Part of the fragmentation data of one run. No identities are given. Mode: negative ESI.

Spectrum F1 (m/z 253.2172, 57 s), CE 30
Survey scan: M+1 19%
253.1559, 1
253.2173, 100

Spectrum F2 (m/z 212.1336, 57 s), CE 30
92.0494, 31
134.0269, 6
136.0427, 23
141.0004, 31
146.0965, 52
148.1122, 100
156.0116, 22

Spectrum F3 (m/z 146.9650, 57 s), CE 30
71.0198, 94
78.8831, 68
91.1073, 98
91.9331, 98
104.9380, 94
114.0570, 86
125.0055, 100
125.8457, 98
126.1173, 97
132.9664, 91

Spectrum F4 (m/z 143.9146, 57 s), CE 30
99.9246, 100
143.9148, 9

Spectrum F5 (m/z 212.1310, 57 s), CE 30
92.0493, 28
136.0429, 24
141.0004, 29
146.0966, 44
148.1122, 100
156.0115, 20

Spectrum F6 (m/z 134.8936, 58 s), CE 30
99.9243, 1
118.8539, 1
134.8936, 100

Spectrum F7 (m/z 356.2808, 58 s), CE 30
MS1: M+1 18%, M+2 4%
76.7451, 22
101.0534, 25
118.9889, 26
156.5118, 27
159.4818, 26
218.1801, 100
227.4377, 28

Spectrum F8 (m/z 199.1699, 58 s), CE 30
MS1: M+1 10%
92.9267, 4
103.9113, 1
113.0968, 1
156.8939, 1
164.8334, 1
199.1698, 100

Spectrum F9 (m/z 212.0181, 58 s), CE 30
92.0494, 27
136.0427, 20
141.0004, 31
146.0965, 43
148.1122, 100
156.0114, 20

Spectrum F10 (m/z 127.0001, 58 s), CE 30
84.5860, 100

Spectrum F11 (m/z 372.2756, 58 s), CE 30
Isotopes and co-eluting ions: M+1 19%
80.9484, 84
94.3305, 62
124.6809, 68
144.1722, 76
220.3214, 100

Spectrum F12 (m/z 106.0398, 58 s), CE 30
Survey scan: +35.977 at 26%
81.2673, 3
90.0085, 3
106.0399, 100

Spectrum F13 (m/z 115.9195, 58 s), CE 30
89.0135, 49
99.9250, 15
115.9198, 100

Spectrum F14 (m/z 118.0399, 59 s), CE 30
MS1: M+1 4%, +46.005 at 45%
91.0289, 47
100.9246, 71
118.0397, 100

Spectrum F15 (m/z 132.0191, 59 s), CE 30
77.0133, 100
77.4452, 47
91.0292, 86
100.7327, 49
106.5697, 44

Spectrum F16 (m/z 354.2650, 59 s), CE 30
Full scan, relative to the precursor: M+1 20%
104.0211, 51
104.9012, 59
163.1117, 51
220.8047, 100
243.2204, 47

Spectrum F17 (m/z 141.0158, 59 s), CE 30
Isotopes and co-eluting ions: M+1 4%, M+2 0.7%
114.0090, 30
141.0195, 100

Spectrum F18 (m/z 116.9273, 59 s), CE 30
99.9245, 24
116.9272, 100

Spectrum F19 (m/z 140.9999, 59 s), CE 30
73.2748, 75
74.3028, 91
91.8536, 76
100.6320, 100
132.4011, 83
135.2814, 73
138.0886, 69
138.5226, 99

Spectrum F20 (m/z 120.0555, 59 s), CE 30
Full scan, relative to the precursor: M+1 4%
79.7463, 6
120.0556, 100

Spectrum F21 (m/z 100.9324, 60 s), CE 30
91.8767, 1
100.9323, 100

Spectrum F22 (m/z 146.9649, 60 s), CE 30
78.1065, 81
79.0984, 91
81.6176, 90
87.2941, 94
120.4114, 100
131.1733, 91

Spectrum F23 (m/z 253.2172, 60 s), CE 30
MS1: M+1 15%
217.6711, 2
253.2174, 100

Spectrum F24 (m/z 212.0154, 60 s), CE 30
92.0492, 27
134.0268, 7
136.0427, 22
141.0004, 31
146.0965, 44
148.1122, 100
156.0114, 22

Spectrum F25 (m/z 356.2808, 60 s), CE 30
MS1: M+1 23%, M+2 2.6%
82.9830, 32
142.9916, 31
217.9182, 100
241.1516, 36

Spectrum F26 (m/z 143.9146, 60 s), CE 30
99.9246, 100
143.9149, 13

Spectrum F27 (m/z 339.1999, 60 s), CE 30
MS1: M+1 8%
92.9267, 1
152.0697, 1
174.9915, 1
183.0121, 3
199.8118, 1
203.7674, 1
339.2000, 100

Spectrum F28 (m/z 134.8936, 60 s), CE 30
73.9985, 1
99.9244, 1
134.8936, 100

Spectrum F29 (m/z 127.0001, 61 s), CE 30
74.4643, 95
102.4512, 100
121.5769, 96

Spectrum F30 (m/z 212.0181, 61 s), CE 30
92.0493, 29
136.0426, 20
141.0004, 30
146.0965, 43
148.1122, 100
156.0116, 18

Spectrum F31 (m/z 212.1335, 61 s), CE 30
92.0493, 29
134.0270, 6
136.0427, 19
141.0005, 28
146.0966, 41
148.1122, 100
156.0116, 20

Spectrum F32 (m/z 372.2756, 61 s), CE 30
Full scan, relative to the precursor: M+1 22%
94.8963, 97
95.0771, 78
249.1757, 86
252.9218, 100

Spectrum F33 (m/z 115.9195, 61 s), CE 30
89.0133, 48
99.9247, 33
115.9194, 100

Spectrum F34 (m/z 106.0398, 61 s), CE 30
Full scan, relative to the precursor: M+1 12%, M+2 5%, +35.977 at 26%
71.1488, 2
71.3805, 3
73.9594, 2
81.9217, 2
84.7567, 3
106.0400, 100

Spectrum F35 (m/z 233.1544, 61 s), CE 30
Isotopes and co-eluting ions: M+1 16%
126.9999, 4
150.9627, 1
187.1468, 1
188.9856, 4
220.7915, 1
233.1546, 100

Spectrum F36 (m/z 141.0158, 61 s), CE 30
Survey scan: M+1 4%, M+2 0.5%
75.5848, 21
116.6927, 26
125.2546, 26
141.0195, 100

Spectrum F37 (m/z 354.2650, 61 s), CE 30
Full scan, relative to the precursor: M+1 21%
174.1606, 82
216.0683, 83
219.8768, 75
308.0372, 100
312.0406, 78

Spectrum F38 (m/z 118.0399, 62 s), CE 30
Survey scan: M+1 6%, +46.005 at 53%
91.0289, 49
100.9250, 63
110.1232, 11
118.0401, 100

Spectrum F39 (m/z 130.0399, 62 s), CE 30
76.9025, 13
89.0136, 28
110.1121, 14
130.0392, 100

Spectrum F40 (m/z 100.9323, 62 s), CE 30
99.9246, 74
100.9248, 13
100.9323, 100
100.9666, 3

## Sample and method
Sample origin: Homo sapiens
Mass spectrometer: Thermo Q Exactive HF hybrid Orbitrap
Material: iPSC-derived cardiomyocytes
Genotype: HADHA mutant
Time: 12 days
Mass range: lowmz
Treatment: fatty acid supplementation
Method: reversed phase C18, negative mode
Project: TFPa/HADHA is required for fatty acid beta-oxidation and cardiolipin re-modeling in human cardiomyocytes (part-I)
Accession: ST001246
